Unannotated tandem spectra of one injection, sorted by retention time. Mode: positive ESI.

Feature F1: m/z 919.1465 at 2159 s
above 50% of base peak	901.1523
20-50%	270.9249 / 641.0353 / 643.0851 / 751.3329 / 887.1871
5-20%	362.9897 / 457.2226 / 671.3977 / 672.4415 / 752.3619 / 753.4447 / 807.2485 / 808.2776 / 888.3342 / 902.3198
below 5%	271.8501 / 288.9662 / 453.0446 / 622.7520 / 641.9831 / 644.2041 / 673.4858 / 733.4680 / 809.2783 / 825.4334 / 883.2624 / 889.2576 / 899.4955

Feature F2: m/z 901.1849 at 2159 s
above 50% of base peak	883.1668
20-50%	869.1890
5-20%	248.8616 / 881.1197 / 884.1234
below 5%	230.9272 / 733.2725 / 867.1224

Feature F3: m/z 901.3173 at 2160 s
above 50% of base peak	883.1567
20-50%	248.9046 / 869.1812 / 884.2532
5-20%	870.2602
below 5%	230.8791 / 733.1946 / 881.2092

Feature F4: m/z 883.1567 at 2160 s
above 50% of base peak	248.9734 / 529.0427 / 585.1591
20-50%	337.2289 / 602.9774
5-20%	216.9474 / 230.9463 / 319.3765 / 357.0944 / 435.1024 / 449.1802 / 530.0558 / 571.3128 / 586.1269
below 5%	193.1850 / 338.1907 / 339.0398 / 355.0816 / 491.1346 / 603.9614 / 635.0226 / 653.1611

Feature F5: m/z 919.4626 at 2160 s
above 50% of base peak	270.8741 / 643.1976 / 901.1868
20-50%	362.8929 / 641.1124 / 671.3408 / 672.4542 / 673.4641 / 751.3450 / 752.3365 / 753.4311 / 887.2593 / 888.3869 / 889.4055 / 902.3916
5-20%	288.8850 / 457.1989 / 642.1694 / 644.1111 / 807.4140 / 808.4167 / 809.4550 / 903.4285
below 5%	453.0715 / 454.2922 / 455.1796 / 458.0851 / 620.9532 / 623.0535 / 733.3807 / 734.8714 / 735.5804 / 827.5232 / 883.5910 / 917.3674

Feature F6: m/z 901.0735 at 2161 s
above 50% of base peak	869.1299 / 883.2144
20-50%	248.9521
5-20%	867.2336 / 881.1879 / 882.5186 / 884.2966
below 5%	230.8763 / 733.2780 / 870.2519

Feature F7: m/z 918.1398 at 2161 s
above 50% of base peak	270.9534 / 641.0751 / 643.0211 / 671.2793 / 751.2758 / 887.1627
20-50%	362.9010 / 752.3079 / 807.2818 / 888.2739 / 901.2479
5-20%	288.9471 / 453.0844 / 454.1682 / 457.1802 / 621.0074 / 672.3387 / 733.3180 / 808.3373 / 883.0423 / 898.7180 / 899.5049 / 900.2852 / 902.2869
below 5%	208.8793 / 271.8984 / 533.1943 / 625.2596 / 638.9120 / 644.0925 / 645.2179 / 765.3496 / 783.3056 / 825.2367 / 826.3720 / 916.4841

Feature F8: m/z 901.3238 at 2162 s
above 50% of base peak	883.2012
20-50%	248.8949 / 869.2057 / 884.2731
5-20%	870.1988
below 5%	230.8753 / 733.3080 / 881.2286

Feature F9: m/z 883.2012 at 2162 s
above 50% of base peak	248.8443 / 529.0459
20-50%	337.0781 / 585.0843 / 603.1541
5-20%	230.9239 / 319.2416 / 357.1498 / 449.1169 / 530.0647 / 571.1043 / 586.2679 / 604.1006
below 5%	197.1584 / 211.0818 / 216.9002 / 249.8673 / 338.2474 / 339.2135 / 354.9000 / 435.2051 / 491.2193 / 605.0756 / 653.1274

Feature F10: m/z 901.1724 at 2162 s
above 50% of base peak	883.0598
20-50%	248.9689 / 869.1918
5-20%	867.1805 / 881.1484 / 884.1479
below 5%	230.9567 / 733.1901 / 870.2579

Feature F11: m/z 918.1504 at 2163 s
above 50% of base peak	270.8948 / 641.1190 / 643.0800 / 751.2930 / 887.2966
20-50%	362.8007 / 671.3365 / 752.2607 / 807.3885 / 888.4622 / 901.1611
5-20%	271.9700 / 288.9227 / 453.1001 / 457.0728 / 620.9887 / 644.1395 / 672.5770 / 733.3428 / 808.3802 / 825.2897 / 899.2579 / 900.1570 / 902.2722
below 5%	330.7644 / 458.1449 / 622.0413 / 625.0872 / 650.4650 / 732.5526 / 734.3188 / 826.2966 / 898.3221 / 915.4673

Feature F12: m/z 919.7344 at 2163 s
above 50% of base peak	270.8457 / 640.9843 / 643.1652 / 901.2111
20-50%	362.9970 / 673.4510 / 751.3344 / 753.3109 / 809.4377 / 887.2872 / 889.2842
5-20%	288.8830 / 453.0212 / 455.1199 / 457.1651 / 642.1390 / 644.1188 / 671.4133 / 672.6503 / 752.5250 / 807.3758 / 808.3643 / 888.3250 / 902.3088 / 903.3462 / 917.2944
below 5%	271.9879 / 625.2310 / 767.4963

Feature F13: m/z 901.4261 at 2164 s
above 50% of base peak	883.1631
20-50%	248.8235 / 869.2866 / 884.1699
5-20%	870.2332 / 881.1726
below 5%	230.9328 / 733.3505 / 867.1977 / 868.5997

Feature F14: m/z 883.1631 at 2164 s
above 50% of base peak	248.9417 / 529.0884 / 585.1393
20-50%	337.1766 / 603.0452
5-20%	216.7886 / 230.8392 / 319.2206 / 338.2293 / 357.1996 / 435.2277 / 449.2228 / 530.1534 / 571.3207 / 586.1121 / 604.1795 / 653.1693
below 5%	183.1242 / 197.0829 / 304.9583 / 339.1030 / 450.3379 / 491.2043 / 583.7776

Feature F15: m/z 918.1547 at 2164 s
above 50% of base peak	270.8658 / 641.0796 / 643.1071 / 751.3647 / 887.3052
20-50%	362.9482 / 671.4053 / 752.3450 / 807.2836 / 901.3062
5-20%	288.8551 / 453.1422 / 457.2581 / 621.1021 / 644.1749 / 672.4569 / 733.3648 / 808.4257 / 888.3435 / 899.1457 / 902.3688
below 5%	454.3539 / 622.0500 / 625.2399 / 645.2332 / 650.4981 / 765.4631 / 825.3267 / 898.1623 / 900.3450

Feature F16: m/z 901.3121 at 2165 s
above 50% of base peak	883.3210
20-50%	248.9821 / 869.2907 / 881.0984 / 882.7149
5-20%	867.2313 / 868.5952 / 870.4041 / 884.2537
below 5%	230.8939 / 603.0142 / 733.3990

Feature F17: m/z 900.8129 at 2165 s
above 50% of base peak	883.1660
20-50%	248.9799 / 869.2341
5-20%	881.2979
below 5%	230.9135 / 733.2408 / 867.3672 / 868.5939 / 880.4109 / 884.2006

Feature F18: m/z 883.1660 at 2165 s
above 50% of base peak	248.9026 / 529.1124
20-50%	337.1994 / 585.2565 / 603.0157
5-20%	230.8556 / 319.2269 / 357.1049 / 435.0673 / 449.2079 / 584.6064
below 5%	216.9567 / 339.1395 / 354.8102 / 491.2161 / 571.2613 / 586.2031 / 604.0168 / 653.1104

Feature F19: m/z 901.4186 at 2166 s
above 50% of base peak	883.1022
20-50%	248.8270 / 869.2236 / 884.2309
5-20%	870.2662 / 881.2986
below 5%	230.8151 / 733.2642 / 867.3307 / 868.6083

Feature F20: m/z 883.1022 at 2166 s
above 50% of base peak	248.8948 / 529.0392
20-50%	337.2391 / 585.1313 / 602.9792
5-20%	216.9169 / 230.8735 / 319.2627 / 357.1573 / 435.1765 / 449.1940 / 529.9846 / 586.1791
below 5%	179.1268 / 211.1756 / 249.7433 / 338.2171 / 354.8297 / 373.2063 / 571.1479 / 604.0698 / 653.1859

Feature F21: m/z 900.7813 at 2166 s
above 50% of base peak	883.1937
20-50%	248.9230 / 869.2925
5-20%	868.6844 / 881.1336 / 882.5424
below 5%	230.8912 / 733.2628 / 867.1819 / 880.1196

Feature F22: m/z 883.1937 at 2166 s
above 50% of base peak	248.9221 / 529.0577 / 585.0771
20-50%	337.2035 / 603.1239
5-20%	216.8666 / 230.9226 / 319.3559 / 357.2512 / 435.1733 / 449.2231 / 571.2206 / 586.1962 / 653.0648
below 5%	193.1285 / 355.0670 / 491.1696 / 582.8160 / 602.4930 / 604.1301 / 635.3785

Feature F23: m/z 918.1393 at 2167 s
above 50% of base peak	641.1251 / 643.0489
20-50%	270.8917 / 362.8564 / 671.3361 / 751.3327 / 807.2930 / 887.2686 / 901.3079
5-20%	288.8176 / 453.2028 / 457.3058 / 644.1265 / 672.4642 / 733.3383 / 752.4283 / 888.1691 / 899.1481 / 902.3234
below 5%	455.1165 / 621.1312 / 645.0983 / 808.3244 / 825.2618 / 900.3615

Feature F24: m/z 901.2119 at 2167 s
above 50% of base peak	883.0959
20-50%	248.9265 / 869.1389 / 884.2217
5-20%	870.3000 / 881.2727
below 5%	230.9419 / 733.1803 / 867.1966

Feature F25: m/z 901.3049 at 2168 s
above 50% of base peak	883.0842
20-50%	248.9198 / 869.1311 / 884.2690
5-20%	870.2194 / 881.2123
below 5%	230.9011 / 733.2335 / 867.1978

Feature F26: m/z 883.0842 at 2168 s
above 50% of base peak	248.8039 / 529.0843
20-50%	337.2098 / 585.0429 / 603.0928
5-20%	216.8876 / 230.8026 / 319.2442 / 338.2311 / 357.1055 / 435.1624 / 449.2049 / 530.2036 / 571.1324 / 586.1765 / 604.1547
below 5%	249.9105 / 263.2734 / 354.9411 / 491.1950 / 653.3384 / 865.1425

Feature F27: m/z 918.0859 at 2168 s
above 50% of base peak	641.1354 / 643.1166
20-50%	270.9084 / 362.8593 / 671.4095 / 751.2930 / 807.1758 / 887.2213 / 901.2244
5-20%	288.8386 / 457.1657 / 644.0834 / 672.4274 / 752.4015 / 888.2751 / 902.3320
below 5%	208.9793 / 453.2113 / 620.9913 / 650.3967 / 733.3693 / 808.2311 / 825.3552 / 898.8596 / 899.6395

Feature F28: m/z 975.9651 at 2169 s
above 50% of base peak	685.0762 / 901.1948
20-50%	340.8730 / 695.9863 / 941.0828 / 958.5090 / 959.2522
5-20%	248.7647 / 614.8126 / 618.9980 / 621.9605 / 697.0955 / 902.3184 / 903.1302 / 955.2939 / 956.2681 / 956.9710 / 973.1440 / 974.2531
below 5%	296.8768 / 324.8786 / 556.8654 / 589.3923 / 593.4969 / 618.0109 / 622.8423 / 667.4272 / 682.9780 / 685.7804 / 689.3967 / 698.0881 / 702.2911 / 708.5625 / 883.2642 / 940.0374 / 949.0980

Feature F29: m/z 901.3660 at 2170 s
above 50% of base peak	883.1400
20-50%	248.8710 / 869.2121 / 884.2985
5-20%	870.2825 / 881.2294
below 5%	231.0096 / 733.2070 / 867.4400

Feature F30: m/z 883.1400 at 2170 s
above 50% of base peak	248.9061 / 529.0639 / 585.0674
20-50%	230.8235 / 337.1723 / 603.1460
5-20%	216.9335 / 249.9842 / 319.2033 / 357.0601 / 435.2827 / 449.2164 / 530.1623 / 586.1928 / 653.1840
below 5%	304.9024 / 338.2739 / 339.1239 / 355.0050 / 491.1548 / 571.2382 / 604.0589

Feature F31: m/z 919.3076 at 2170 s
above 50% of base peak	641.1290 / 643.0853
20-50%	270.8896 / 362.8404 / 642.2892 / 644.1396 / 887.2781 / 901.2916
5-20%	288.7920 / 457.1339 / 671.4302 / 672.3485 / 673.4811 / 751.2698 / 752.2952 / 753.4751 / 807.4123 / 808.2922 / 809.4324 / 888.2188 / 889.3845 / 902.2193 / 903.3259 / 917.3873
below 5%	363.9373 / 453.1351 / 645.2535 / 900.3375

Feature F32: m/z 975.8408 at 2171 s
above 50% of base peak	901.2762
20-50%	340.9650 / 685.1891 / 695.9564 / 955.3210 / 956.4547 / 958.7810
5-20%	248.8636 / 618.2843 / 621.8920 / 622.9427 / 663.3209 / 675.4111 / 684.5175 / 696.8680 / 702.2481 / 771.1234 / 902.3109 / 903.1943 / 941.3015 / 942.3850 / 957.3760 / 959.4931 / 973.2805 / 974.2664
below 5%	593.3808 / 614.6479 / 667.0853 / 682.9266 / 700.0415 / 710.3073 / 831.0630 / 863.7493 / 883.3530 / 946.3923 / 971.2485

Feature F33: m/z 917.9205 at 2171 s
above 50% of base peak	641.0392 / 643.0730
20-50%	270.8650 / 362.8728 / 671.3302 / 751.3203 / 887.3611
5-20%	453.2339 / 457.2692 / 644.0438 / 807.2299 / 899.1514 / 901.3105
below 5%	288.9457 / 621.1594 / 645.1771 / 733.4141 / 898.3954

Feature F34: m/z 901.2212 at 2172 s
above 50% of base peak	883.1895
20-50%	248.9185 / 869.1363 / 884.1932
5-20%	867.2767 / 870.2129 / 881.1467 / 882.5381
below 5%	230.9349 / 733.2484

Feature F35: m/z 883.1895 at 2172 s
above 50% of base peak	248.9120 / 529.0050 / 585.0897
20-50%	337.2155 / 602.9761
5-20%	216.8890 / 230.9495 / 319.1781 / 357.2211 / 435.0600 / 449.1883 / 530.0385 / 586.2160
below 5%	193.0521 / 249.8333 / 335.3279 / 338.1168 / 339.0611 / 354.9380 / 373.0931 / 571.0900 / 583.1551 / 584.4334 / 604.1490 / 653.1375

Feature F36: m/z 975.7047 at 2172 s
above 50% of base peak	901.2607 / 956.2665
20-50%	340.9153 / 621.9639 / 683.0359 / 685.2485 / 696.0713 / 902.1892 / 903.1389 / 941.3508 / 955.1821 / 958.7022
5-20%	248.9268 / 324.8550 / 325.8452 / 614.2912 / 615.0859 / 620.9329 / 623.1645 / 636.8954 / 684.5348 / 697.0688 / 707.1630 / 939.1052 / 943.3580 / 947.5654 / 957.2387 / 973.2715
below 5%	282.7701 / 383.7992 / 415.8060 / 618.2272 / 618.9193 / 675.6006 / 868.1074 / 959.4969

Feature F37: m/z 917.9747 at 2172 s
above 50% of base peak	641.0227 / 643.1210
20-50%	270.7705 / 363.0027 / 751.2983 / 887.1611
5-20%	457.0850 / 644.1452 / 671.2770 / 807.2047 / 901.3101
below 5%	288.8735 / 453.1774 / 645.1872 / 733.3521 / 899.1323

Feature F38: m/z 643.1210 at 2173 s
above 50% of base peak	362.8974
20-50%	643.1168
5-20%	209.0130 / 270.9214 / 457.1312 / 611.0717 / 625.0822 / 641.2195
below 5%	458.1786 / 531.1251

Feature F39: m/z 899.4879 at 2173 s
above 50% of base peak	248.8426 / 865.2291 / 879.1536 / 880.3055 / 881.2133
20-50%	866.2169 / 867.1761 / 882.2466
5-20%	230.9026 / 603.0441 / 621.1035 / 868.3262
below 5%	249.9510 / 453.2234 / 585.1964 / 589.1535 / 604.1165 / 729.2029

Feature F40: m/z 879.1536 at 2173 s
above 50% of base peak	248.8683 / 585.1528 / 603.1020
20-50%	604.1213
5-20%	216.8804 / 230.9618 / 249.9688 / 275.1595 / 277.2173 / 333.1982 / 435.2587 / 449.2571 / 529.1913 / 571.1741 / 581.0911 / 586.1769 / 741.2747 / 797.1925
below 5%	260.8975 / 305.0720 / 315.1212 / 334.3142 / 337.2018 / 530.0192 / 572.0679 / 582.1795 / 601.1140 / 631.2718 / 632.4647 / 767.1944 / 798.2003

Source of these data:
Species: Natronocalculus amylovorans
Instrument: LTQ XL
This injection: setting: hypersaline lake isolate; material: archaeal biomass lipid extract
Dataset: Lipidome of archaea From Hypersaline Lakes2
Repository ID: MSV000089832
